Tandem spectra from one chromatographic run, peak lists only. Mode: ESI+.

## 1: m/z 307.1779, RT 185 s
98.9739, int 0.84
105.0354, int 0.78
153.0873, int 0.78
197.0108, int 0.78
210.1979, int 0.81
237.1674, int 0.81
246.1205, int 0.88
264.1266, int 0.81
282.0935, int 0.81
288.1160, int 1.00

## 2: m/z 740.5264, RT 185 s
133.0856, int 0.28
175.0965, int 0.08
177.1116, int 0.26
221.1377, int 0.12
283.1725, int 0.08
309.1904, int 0.15
397.2357, int 0.10
723.4360, int 1.00
724.4367, int 0.26
725.4409, int 0.15

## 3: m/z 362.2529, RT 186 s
105.0347, int 0.16
133.0858, int 0.66
155.0991, int 0.20
163.0750, int 1.00
164.0798, int 0.24
177.1130, int 0.47
199.1262, int 0.50
221.1383, int 0.44
243.1513, int 0.23
265.1664, int 0.20

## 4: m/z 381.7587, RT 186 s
133.0872, int 0.09
210.1150, int 0.09
232.1297, int 0.16
362.2229, int 0.26
362.7204, int 0.16
370.7353, int 0.22
371.2353, int 0.27
373.2122, int 1.00
373.7164, int 0.35
374.2169, int 0.09

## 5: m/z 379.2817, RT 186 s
210.1136, int 0.11
232.1276, int 0.11
254.1460, int 0.17
362.2219, int 0.60
362.7222, int 0.29
363.2267, int 0.12
370.7354, int 0.47
371.2351, int 0.25
373.2143, int 1.00
373.7150, int 0.31

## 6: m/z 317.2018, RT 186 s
105.0342, int 0.37
107.0487, int 1.00
108.0525, int 0.16
121.1009, int 0.09
133.0646, int 0.27
137.0563, int 0.11
149.0588, int 0.73
187.1102, int 0.13
188.1172, int 0.11
281.1557, int 0.10

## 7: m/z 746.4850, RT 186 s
95.0498, int 0.87
105.0680, int 0.81
220.0419, int 0.87
240.1509, int 0.87
458.1199, int 0.84
501.2049, int 1.00
654.8960, int 0.94
684.4159, int 0.84
742.4581, int 0.97
743.4796, int 0.94

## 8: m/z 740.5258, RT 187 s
173.0460, int 0.26
234.0941, int 0.31
295.0976, int 0.30
301.0964, int 0.26
310.1597, int 0.33
400.1936, int 0.28
577.3413, int 0.29
723.4407, int 1.00
724.4407, int 0.43
725.4352, int 0.32

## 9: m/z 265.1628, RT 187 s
121.0593, int 0.39
165.0869, int 0.45
175.0867, int 0.75
179.1376, int 0.38
179.1775, int 0.41
194.0860, int 0.39
209.1179, int 0.61
229.1445, int 0.48
249.1414, int 0.78
263.1237, int 1.00

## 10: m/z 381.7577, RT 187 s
102.0735, int 0.38
265.1476, int 0.46
362.2276, int 0.90
370.7316, int 0.78
373.2148, int 0.89
373.7143, int 1.00
379.1649, int 0.44
379.2112, int 0.80
380.2071, int 0.71
380.2433, int 0.40

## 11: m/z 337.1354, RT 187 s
79.9745, int 0.27
105.0741, int 0.24
114.0924, int 0.21
135.0781, int 0.22
155.0962, int 0.23
159.0832, int 0.21
199.1317, int 0.23
240.0357, int 0.23
285.0733, int 0.23
335.1801, int 1.00

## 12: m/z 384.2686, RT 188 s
123.0868, int 0.28
131.0737, int 0.27
133.0848, int 0.32
151.0743, int 0.26
159.0831, int 0.30
246.1266, int 0.26
303.0902, int 0.26
325.2708, int 0.28
335.0425, int 0.28
382.2165, int 1.00

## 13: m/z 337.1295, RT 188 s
119.0486, int 0.17
135.0434, int 0.20
172.1605, int 0.18
197.0833, int 0.16
225.0900, int 0.16
226.1538, int 0.16
234.0890, int 0.16
283.1600, int 0.24
321.1603, int 0.17
335.1859, int 1.00

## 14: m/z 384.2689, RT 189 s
124.0808, int 0.21
133.0856, int 0.47
155.0974, int 0.34
177.1122, int 1.00
199.1243, int 0.63
221.1379, int 0.77
243.1519, int 0.25
265.1654, int 0.17
340.2065, int 0.17
382.2235, int 0.19

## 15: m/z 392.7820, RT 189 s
133.0860, int 0.53
166.0896, int 0.19
177.1114, int 0.40
188.1013, int 0.26
199.1253, int 0.21
221.1385, int 0.37
243.1517, int 0.24
265.1653, int 0.27
384.2361, int 1.00
384.7373, int 0.49

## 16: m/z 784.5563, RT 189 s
133.0902, int 0.18
201.0553, int 0.18
309.1919, int 0.24
353.2165, int 0.22
369.1913, int 0.19
397.2462, int 0.24
444.1005, int 0.18
767.4636, int 1.00
768.4654, int 0.59
782.2241, int 0.20

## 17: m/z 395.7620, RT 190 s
133.0851, int 0.72
144.0750, int 0.41
177.1114, int 0.93
188.1018, int 1.00
221.1391, int 0.52
232.1274, int 0.70
254.1438, int 0.56
265.1650, int 0.53
384.7360, int 0.93
393.2502, int 0.53

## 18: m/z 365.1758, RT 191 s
107.0891, int 0.31
137.0623, int 1.00
163.0791, int 0.98
177.0468, int 0.31
185.0802, int 0.35
185.1125, int 0.55
186.1203, int 0.29
230.0989, int 0.30
316.1207, int 0.36
363.1806, int 0.57

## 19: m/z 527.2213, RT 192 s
125.0592, int 0.06
140.0460, int 0.05
153.0545, int 0.14
154.0629, int 0.08
181.0499, int 1.00
182.0520, int 0.12
185.0804, int 0.17
199.0598, int 0.11
325.0911, int 0.07
343.1031, int 0.20

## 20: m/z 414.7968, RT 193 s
133.0859, int 0.12
155.1006, int 0.06
177.1101, int 0.06
233.0784, int 1.00
234.0813, int 0.08
265.1625, int 0.05
284.1651, int 0.05
395.2210, int 0.05
406.2487, int 0.20
406.7504, int 0.15

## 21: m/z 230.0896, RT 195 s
105.0328, int 0.50
149.0602, int 1.00
150.0634, int 0.26
151.0694, int 0.17
180.0674, int 0.09
199.0868, int 0.11
200.0614, int 0.09
211.0953, int 0.50
212.1002, int 0.29
213.1122, int 0.15

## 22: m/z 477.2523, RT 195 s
107.0486, int 0.10
211.0740, int 0.14
223.0762, int 0.16
237.0924, int 0.11
267.1597, int 0.12
279.1384, int 0.53
280.1393, int 0.21
297.1478, int 1.00
298.1532, int 0.18
299.1563, int 0.11

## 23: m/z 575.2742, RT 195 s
133.0900, int 0.06
233.0783, int 0.10
263.1113, int 0.08
337.1092, int 0.07
338.1063, int 0.08
365.1365, int 1.00
366.1377, int 0.23
367.1364, int 0.12
567.3242, int 0.06
575.2809, int 0.07

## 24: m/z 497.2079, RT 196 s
125.0600, int 0.06
151.0386, int 1.00
152.0413, int 0.07
153.0526, int 0.07
169.0498, int 0.15
185.0811, int 0.21
275.0880, int 0.05
295.0790, int 0.13
313.0909, int 0.28
314.0959, int 0.06

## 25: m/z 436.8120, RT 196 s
133.0862, int 0.42
177.1127, int 0.54
188.0990, int 0.25
199.1238, int 0.30
210.1149, int 0.24
221.1409, int 0.37
232.1286, int 0.24
428.2607, int 1.00
428.7653, int 0.52
435.2379, int 0.25

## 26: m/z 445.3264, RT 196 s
210.1199, int 0.19
221.1359, int 0.20
233.0774, int 0.49
234.0858, int 0.29
428.2601, int 0.24
428.7651, int 0.18
436.7753, int 1.00
437.2757, int 0.49
439.2516, int 0.56
439.7560, int 0.29

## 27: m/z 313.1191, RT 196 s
105.0348, int 0.17
149.0595, int 1.00
150.0612, int 0.10
151.0393, int 0.11
173.0983, int 0.08
208.0645, int 0.08
255.0774, int 0.08
295.0811, int 0.12
297.1421, int 0.08
311.1397, int 0.11

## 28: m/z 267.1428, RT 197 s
95.0867, int 0.39
101.0577, int 0.39
189.1323, int 0.48
227.0331, int 0.50
227.1236, int 0.40
231.1376, int 0.58
245.0489, int 1.00
249.1455, int 0.40
263.0662, int 0.40
265.1364, int 1.00

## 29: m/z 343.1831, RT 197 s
105.0324, int 0.46
106.0378, int 0.05
134.9926, int 0.08
163.0759, int 1.00
164.0779, int 0.12
173.1181, int 0.06
181.0489, int 0.06
251.2004, int 0.06
291.1972, int 0.05
308.2208, int 0.07

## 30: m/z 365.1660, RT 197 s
145.1035, int 0.65
164.0812, int 0.65
243.0983, int 0.57
251.1224, int 0.75
251.2010, int 1.00
252.1320, int 0.52
309.1657, int 0.89
326.2360, int 0.57
349.1761, int 0.56
363.1788, int 0.71

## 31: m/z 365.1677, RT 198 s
121.0399, int 0.40
195.1004, int 0.53
225.0445, int 0.49
251.1255, int 1.00
252.2100, int 0.45
309.1626, int 0.65
326.2347, int 0.40
327.2374, int 0.90
350.1910, int 0.42
363.1780, int 0.47

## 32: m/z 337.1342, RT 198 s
117.0699, int 0.13
127.0399, int 0.11
190.0960, int 0.12
197.0471, int 0.12
257.1393, int 0.12
261.1480, int 0.12
299.1951, int 0.13
301.1655, int 0.15
326.0981, int 0.22
335.1823, int 1.00

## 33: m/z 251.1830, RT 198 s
105.0314, int 0.43
111.1177, int 0.42
129.0760, int 0.40
137.1308, int 0.40
146.0606, int 0.47
154.0655, int 0.40
185.1181, int 0.45
209.0605, int 0.43
249.1078, int 1.00
249.1413, int 0.57

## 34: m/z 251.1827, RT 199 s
139.0725, int 0.48
147.1199, int 0.65
155.1087, int 0.45
178.0404, int 0.43
193.0650, int 0.45
206.0763, int 0.42
217.1232, int 0.48
218.0675, int 0.52
249.1074, int 1.00
249.1470, int 0.48

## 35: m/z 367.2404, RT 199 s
195.0984, int 0.06
251.1242, int 0.05
309.1709, int 0.07
365.1365, int 1.00
365.1884, int 0.09

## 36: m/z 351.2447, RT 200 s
157.1008, int 0.38
163.0674, int 0.38
227.0960, int 0.56
229.1229, int 0.38
235.0973, int 0.72
261.1752, int 0.36
294.1357, int 0.43
333.1990, int 1.00
349.1633, int 0.56
349.2018, int 0.89

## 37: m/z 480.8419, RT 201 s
133.0861, int 0.88
177.1068, int 0.47
221.1364, int 1.00
232.1309, int 0.52
295.6903, int 0.46
335.1160, int 0.45
472.2874, int 0.86
472.7871, int 0.72
473.2837, int 0.47
479.2584, int 0.55

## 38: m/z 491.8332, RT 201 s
265.1392, int 0.32
313.2006, int 0.26
469.2506, int 0.34
480.8007, int 0.41
481.3023, int 0.54
483.2742, int 1.00
483.7836, int 0.46
489.3162, int 0.66
489.8231, int 0.45
490.3138, int 0.30

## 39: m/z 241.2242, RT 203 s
105.0375, int 0.28
123.1165, int 1.00
124.1213, int 0.33
163.0750, int 0.28
181.1202, int 0.28
184.0931, int 0.28
191.0589, int 0.31
220.0907, int 0.26
225.1123, int 0.28
239.1265, int 0.46

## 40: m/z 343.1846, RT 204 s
105.0338, int 0.31
106.0351, int 0.06
163.0760, int 1.00
164.0776, int 0.21
211.1705, int 0.06
249.1790, int 0.08
267.1949, int 0.06
289.1530, int 0.05
293.2162, int 0.05
341.2138, int 0.06

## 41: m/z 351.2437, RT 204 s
151.0854, int 0.43
160.0803, int 0.35
209.0667, int 0.57
267.1565, int 0.31
289.1328, int 0.51
307.1432, int 0.66
328.1279, int 0.33
333.2150, int 0.43
349.1622, int 0.45
349.2025, int 1.00

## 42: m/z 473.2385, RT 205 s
99.0452, int 0.56
117.0957, int 0.58
119.0855, int 0.53
248.1553, int 0.56
367.2001, int 0.69
369.1419, int 0.62
373.1478, int 1.00
374.1574, int 0.67
448.6585, int 0.58
470.2421, int 0.58

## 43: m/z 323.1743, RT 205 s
172.1032, int 0.47
199.0813, int 0.55
221.1523, int 0.53
223.0961, int 1.00
229.0839, int 0.49
237.1215, int 0.49
249.1867, int 0.53
265.0985, int 0.57
285.2819, int 0.63
321.1710, int 0.73

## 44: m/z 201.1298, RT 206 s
99.0432, int 0.09
101.0590, int 0.31
109.1003, int 0.07
111.0438, int 1.00
112.0482, int 0.08
126.0134, int 0.08
129.0541, int 0.65
137.0960, int 0.12
155.0934, int 0.08
156.9787, int 0.08

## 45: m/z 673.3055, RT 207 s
137.0584, int 0.28
151.0381, int 0.64
152.0419, int 0.11
181.0495, int 1.00
199.0610, int 0.13
313.0921, int 0.78
327.1608, int 0.21
331.1524, int 0.19
343.1013, int 0.30
356.0957, int 0.12

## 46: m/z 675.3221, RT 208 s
151.0389, int 1.00
163.0787, int 0.13
169.0491, int 0.19
181.0521, int 0.14
313.0930, int 0.74
314.0898, int 0.25
327.1555, int 0.19
337.1025, int 0.42
365.1362, int 0.92
366.1382, int 0.12

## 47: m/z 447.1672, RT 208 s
105.0674, int 0.15
155.0599, int 0.13
173.0572, int 0.16
184.0754, int 0.15
213.1106, int 0.14
217.0498, int 0.26
233.0827, int 0.17
249.0759, int 1.00
331.1176, int 0.29
383.1140, int 0.15

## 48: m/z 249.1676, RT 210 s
111.0465, int 0.74
122.0522, int 0.80
142.1015, int 0.83
177.0680, int 0.71
205.1354, int 0.69
222.1585, int 0.69
229.1048, int 0.80
237.0969, int 0.74
247.0851, int 1.00
247.1306, int 0.89

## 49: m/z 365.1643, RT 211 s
164.0768, int 0.54
177.0600, int 0.47
200.0783, int 0.44
201.0525, int 0.53
209.0953, int 0.47
209.1154, int 0.44
249.1427, int 0.60
347.1854, int 0.63
363.1757, int 1.00
363.2136, int 0.81

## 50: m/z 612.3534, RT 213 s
107.0486, int 0.31
115.0392, int 0.14
133.0496, int 0.20
150.0771, int 0.15
189.1272, int 0.15
259.0814, int 0.15
283.1696, int 1.00
284.1725, int 0.24
307.1696, int 0.50
349.1762, int 0.18

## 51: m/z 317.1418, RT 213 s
105.0321, int 0.29
107.0496, int 0.20
133.0637, int 0.08
149.0594, int 1.00
150.0630, int 0.23
231.0136, int 0.09
260.0998, int 0.13
281.1702, int 0.08
291.0384, int 0.14
315.1715, int 0.08

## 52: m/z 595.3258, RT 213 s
107.0493, int 0.44
283.1678, int 0.44
284.1707, int 0.23
295.1014, int 0.22
307.1677, int 1.00
308.1758, int 0.26
349.1760, int 0.32
361.1755, int 0.29
373.1762, int 0.26
379.1882, int 0.25

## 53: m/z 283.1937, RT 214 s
107.0493, int 1.00
108.0515, int 0.20
113.0584, int 0.08
133.0637, int 0.11
147.0781, int 0.20
149.1378, int 0.08
189.1275, int 0.37
212.1075, int 0.09
243.0502, int 0.08
281.1412, int 0.11

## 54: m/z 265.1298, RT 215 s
115.0535, int 0.23
117.0695, int 0.14
130.0409, int 0.15
145.0646, int 0.31
173.0602, int 0.84
174.0633, int 0.18
190.0624, int 0.24
205.0853, int 1.00
217.0865, int 0.40
235.0981, int 0.22

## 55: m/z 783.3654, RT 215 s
119.0855, int 0.15
251.1409, int 0.16
331.1924, int 0.13
344.1985, int 0.11
363.1674, int 0.15
365.1362, int 1.00
366.1374, int 0.29
367.1390, int 0.11
438.2542, int 0.15
780.3492, int 0.15

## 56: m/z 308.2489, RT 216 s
119.0886, int 0.60
121.0680, int 0.53
122.0576, int 1.00
135.0688, int 0.53
136.0755, int 0.68
153.0922, int 0.60
192.1433, int 0.53
253.0713, int 0.55
291.1912, int 0.53
292.1965, int 0.70

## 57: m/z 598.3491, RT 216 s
125.0001, int 0.28
129.0692, int 0.11
153.1045, int 0.10
167.0828, int 0.10
181.1014, int 0.11
184.0735, int 1.00
583.3473, int 0.12
590.3068, int 0.11
595.3472, int 0.15
596.3549, int 0.14

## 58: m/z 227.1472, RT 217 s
107.0873, int 0.12
123.0795, int 0.09
125.0978, int 0.11
135.1170, int 0.52
149.0601, int 0.28
163.1120, int 1.00
164.1127, int 0.11
181.1228, int 0.32
182.1255, int 0.08
209.1171, int 1.00

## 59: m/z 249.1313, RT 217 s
107.0479, int 0.84
123.0735, int 0.72
159.0480, int 0.84
176.0192, int 1.00
183.1513, int 0.81
185.0342, int 0.75
219.1108, int 0.75
227.9567, int 0.84
231.0741, int 0.66
247.1289, int 0.69

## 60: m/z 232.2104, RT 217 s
103.0521, int 0.08
105.0335, int 0.09
106.0859, int 1.00
107.0897, int 0.09
171.1390, int 0.51
172.1412, int 0.14
175.1509, int 0.11
214.1824, int 0.21
218.0556, int 0.10
224.0323, int 0.09

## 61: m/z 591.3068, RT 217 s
117.0741, int 0.11
127.1116, int 0.12
149.0625, int 0.11
232.1937, int 0.11
249.1103, int 0.13
275.1246, int 0.16
365.1362, int 1.00
464.6837, int 0.12
465.1338, int 0.13
575.3079, int 0.13

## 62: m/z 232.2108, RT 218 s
99.0550, int 0.12
99.9992, int 0.11
105.0336, int 0.23
106.0856, int 1.00
107.0870, int 0.17
171.1370, int 0.35
172.0718, int 0.11
184.1024, int 0.09
193.1260, int 0.09
214.1781, int 0.28

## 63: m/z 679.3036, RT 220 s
133.0842, int 0.05
203.1100, int 0.05
234.1335, int 0.04
335.1822, int 0.04
337.1025, int 0.60
337.1813, int 0.05
338.1078, int 0.06
365.1354, int 1.00
365.1978, int 0.06
366.1381, int 0.22

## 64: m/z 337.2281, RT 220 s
125.0978, int 0.29
130.9986, int 0.24
146.9895, int 0.28
191.1776, int 0.26
209.1442, int 0.24
234.1945, int 0.28
250.0599, int 0.26
312.1284, int 0.24
317.0688, int 0.24
335.1882, int 1.00

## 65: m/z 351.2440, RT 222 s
127.1139, int 0.28
179.1217, int 0.36
195.0996, int 0.27
247.0715, int 0.28
256.2060, int 0.22
263.1873, int 0.24
305.1742, int 0.23
335.0936, int 0.23
349.1680, int 0.32
349.1981, int 1.00

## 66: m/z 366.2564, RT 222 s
155.1003, int 0.10
181.0774, int 0.07
195.0991, int 1.00
196.0974, int 0.10
201.0949, int 0.11
210.1012, int 0.08
243.0977, int 0.22
247.0884, int 0.07
321.1462, int 0.08
364.1960, int 0.11

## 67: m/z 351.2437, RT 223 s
147.0861, int 0.18
151.0866, int 0.18
170.1137, int 0.21
193.1234, int 0.18
203.1057, int 0.18
272.1353, int 0.18
313.1128, int 0.18
335.2247, int 0.18
349.1584, int 0.42
349.2007, int 1.00

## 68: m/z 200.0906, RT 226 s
91.0544, int 0.42
92.0558, int 0.06
95.0847, int 0.07
116.9752, int 0.07
128.9518, int 0.06
153.0947, int 0.07
155.0155, int 1.00
156.0194, int 0.18
157.0102, int 0.09
167.0392, int 0.07

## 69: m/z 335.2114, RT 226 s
105.0338, int 0.33
107.0829, int 0.21
149.0601, int 1.00
150.0587, int 0.55
150.1155, int 0.21
228.0888, int 0.26
241.1305, int 0.22
259.1709, int 0.22
290.1725, int 0.30
333.2073, int 0.41

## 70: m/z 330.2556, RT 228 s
105.0341, int 0.28
106.0360, int 0.08
149.0591, int 1.00
150.0630, int 0.15
173.1402, int 0.06
197.1170, int 0.12
209.1173, int 0.34
277.1760, int 0.14
295.1893, int 0.52
296.1928, int 0.11

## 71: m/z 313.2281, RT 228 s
105.0318, int 0.54
117.0677, int 0.09
125.0934, int 0.12
149.0617, int 1.00
209.1154, int 0.39
214.1190, int 0.09
217.1582, int 0.09
219.1021, int 0.10
248.0393, int 0.09
289.0550, int 0.09

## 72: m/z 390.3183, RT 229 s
240.1621, int 0.16
261.2221, int 0.23
279.2325, int 0.69
308.2573, int 0.22
336.2512, int 0.57
337.2577, int 0.14
354.2638, int 1.00
355.2671, int 0.29
356.2610, int 0.13
373.2208, int 0.19

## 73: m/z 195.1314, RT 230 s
105.0326, int 1.00
106.0367, int 0.10
115.0096, int 0.05
119.0866, int 0.05
123.0440, int 0.13
124.0468, int 0.07
135.1160, int 0.14
159.0632, int 0.06
177.0909, int 0.08
193.1596, int 0.07

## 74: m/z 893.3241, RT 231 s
155.0708, int 0.24
189.0555, int 0.17
217.0502, int 0.44
249.0756, int 1.00
250.0779, int 0.23
275.0564, int 1.00
276.0563, int 0.18
293.0663, int 0.56
294.0736, int 0.15
331.1161, int 0.18

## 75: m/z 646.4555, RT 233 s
215.1284, int 1.00
216.1349, int 0.14
273.1552, int 0.14
337.1071, int 0.46
418.1557, int 0.17
479.2753, int 0.19
611.3659, int 0.22
613.3654, int 0.16
629.3771, int 0.40
630.3872, int 0.22

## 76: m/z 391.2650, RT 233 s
135.0527, int 0.10
157.0870, int 0.13
213.1142, int 0.25
231.1228, int 0.28
245.1381, int 0.30
277.2151, int 0.13
355.2119, int 0.56
373.2216, int 1.00
374.2220, int 0.20
389.1927, int 0.21

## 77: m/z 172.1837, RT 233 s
106.0383, int 0.33
112.1103, int 0.58
114.0372, int 0.29
114.0903, int 1.00
128.0188, int 0.32
130.1240, int 0.32
131.9684, int 0.34
132.0109, int 0.37
145.1107, int 0.33
160.0728, int 0.34

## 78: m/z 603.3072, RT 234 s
261.1085, int 0.22
365.1365, int 1.00
366.1390, int 0.36
367.1405, int 0.06
367.2061, int 0.06
567.3245, int 0.04

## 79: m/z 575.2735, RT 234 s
171.1212, int 0.05
261.1108, int 0.34
337.1039, int 1.00
337.1566, int 0.08
338.1090, int 0.25
340.0615, int 0.09
365.1384, int 0.16
406.8358, int 0.05
457.1501, int 0.05
541.3049, int 0.05

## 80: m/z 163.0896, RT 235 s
76.9526, int 0.08
105.0341, int 1.00
106.0376, int 0.14
110.0452, int 0.08
114.9477, int 0.08
116.0738, int 0.06
121.0855, int 0.07
131.0521, int 0.05
139.9759, int 0.07
152.0853, int 0.08

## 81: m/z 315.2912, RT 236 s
105.0324, int 0.10
149.0593, int 0.60
150.0637, int 0.06
212.2009, int 1.00
213.2019, int 0.24

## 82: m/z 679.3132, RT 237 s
137.0549, int 0.09
159.0756, int 0.09
183.0706, int 0.07
313.1689, int 0.06
337.1048, int 0.51
338.1040, int 0.15
365.1342, int 1.00
366.1387, int 0.23
367.1460, int 0.08
578.4977, int 0.07

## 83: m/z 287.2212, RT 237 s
101.0961, int 0.07
109.0642, int 0.06
119.1060, int 0.46
126.0931, int 0.12
143.1182, int 1.00
144.1189, int 0.12
187.1073, int 0.13
243.2041, int 0.17
269.1757, int 0.07
285.2736, int 0.07

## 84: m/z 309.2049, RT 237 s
91.0513, int 0.44
105.0334, int 0.76
121.0650, int 0.43
135.1173, int 0.78
177.1182, int 0.43
209.0666, int 0.43
230.0929, int 0.44
231.1376, int 0.46
292.1526, int 0.48
307.1885, int 1.00

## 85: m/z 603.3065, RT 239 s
261.1097, int 0.22
262.1125, int 0.06
365.1359, int 1.00
366.1392, int 0.27
367.1390, int 0.10

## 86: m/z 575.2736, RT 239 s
197.0073, int 0.10
261.1084, int 0.38
262.1174, int 0.06
337.1051, int 1.00
338.1094, int 0.14
339.1178, int 0.04
340.0710, int 0.08
365.1459, int 0.04
557.2796, int 0.04

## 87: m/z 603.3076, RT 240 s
261.1093, int 0.19
365.1361, int 1.00
366.1388, int 0.25

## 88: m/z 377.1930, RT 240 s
105.0331, int 0.11
163.0698, int 0.07
179.0011, int 0.08
197.0120, int 0.09
258.1011, int 1.00
259.1084, int 0.11
295.0841, int 0.11
313.0917, int 0.07
343.2230, int 0.08
375.1906, int 0.06

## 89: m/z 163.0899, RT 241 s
105.0334, int 1.00
106.0368, int 0.08

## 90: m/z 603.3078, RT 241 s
261.1086, int 0.22
262.1117, int 0.04
363.1788, int 0.07
365.1357, int 1.00
366.1377, int 0.28
601.2479, int 0.08
601.3344, int 0.04

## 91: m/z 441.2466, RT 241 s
79.0154, int 0.55
137.0609, int 0.77
161.0595, int 0.66
173.0119, int 0.55
197.1307, int 0.59
253.1052, int 1.00
310.1225, int 0.59
343.0780, int 0.61
351.1604, int 0.64
439.2207, int 0.66

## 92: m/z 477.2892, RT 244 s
105.0333, int 0.28
117.0905, int 0.13
163.0756, int 1.00
164.0777, int 0.09
239.1276, int 0.68
240.1328, int 0.16

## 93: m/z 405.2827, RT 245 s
125.0938, int 0.20
189.1115, int 0.20
217.1430, int 0.63
227.1287, int 0.39
245.1376, int 0.71
246.1406, int 0.20
369.2255, int 0.28
370.2398, int 0.13
387.2378, int 1.00
388.2410, int 0.21

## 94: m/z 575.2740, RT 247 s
148.0327, int 0.06
185.1370, int 0.06
261.1094, int 0.44
262.1122, int 0.11
337.1029, int 1.00
337.1957, int 0.08
338.1083, int 0.34
339.1104, int 0.07
365.1411, int 0.15
558.3811, int 0.06

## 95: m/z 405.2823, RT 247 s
171.1014, int 0.11
189.1139, int 0.09
217.1432, int 0.22
227.1290, int 0.21
245.1385, int 0.29
369.2294, int 0.22
370.2253, int 0.06
387.2380, int 1.00
388.2390, int 0.28
389.2434, int 0.08

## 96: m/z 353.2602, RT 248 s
145.0962, int 0.19
150.1398, int 0.19
163.0699, int 0.21
207.0705, int 0.19
265.1227, int 0.21
267.1220, int 0.21
293.1525, int 0.20
293.1832, int 0.23
351.2118, int 1.00
351.3095, int 0.20

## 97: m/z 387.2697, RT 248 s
125.0959, int 0.90
145.1250, int 0.42
171.1040, int 1.00
189.1130, int 0.84
196.0463, int 0.43
207.0562, int 0.41
222.0992, int 0.41
362.7635, int 0.43
369.2268, int 0.72
385.2677, int 0.45

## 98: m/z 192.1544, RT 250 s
91.0558, int 0.09
105.9768, int 0.06
107.0870, int 0.07
119.0494, int 1.00
120.0543, int 0.07
138.9856, int 0.07
145.1010, int 0.07
175.0840, int 0.08
179.0471, int 0.08
190.0932, int 0.08

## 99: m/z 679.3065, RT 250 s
181.1175, int 0.06
193.1205, int 0.08
209.0791, int 0.10
211.1444, int 0.07
337.1058, int 0.48
338.1086, int 0.13
365.1360, int 1.00
366.1377, int 0.17
373.2364, int 0.09
382.2319, int 0.06

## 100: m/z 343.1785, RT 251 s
91.0552, int 0.05
105.0335, int 0.56
139.0748, int 0.05
156.0585, int 0.05
163.0750, int 1.00
164.0763, int 0.11
197.0248, int 0.04
259.1646, int 0.04
267.1610, int 0.07
309.2133, int 0.05

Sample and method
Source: Homo sapiens
Instrument: maXis
Preparation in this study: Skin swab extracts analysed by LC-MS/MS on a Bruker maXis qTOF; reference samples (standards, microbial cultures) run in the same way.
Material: skin swab
Study: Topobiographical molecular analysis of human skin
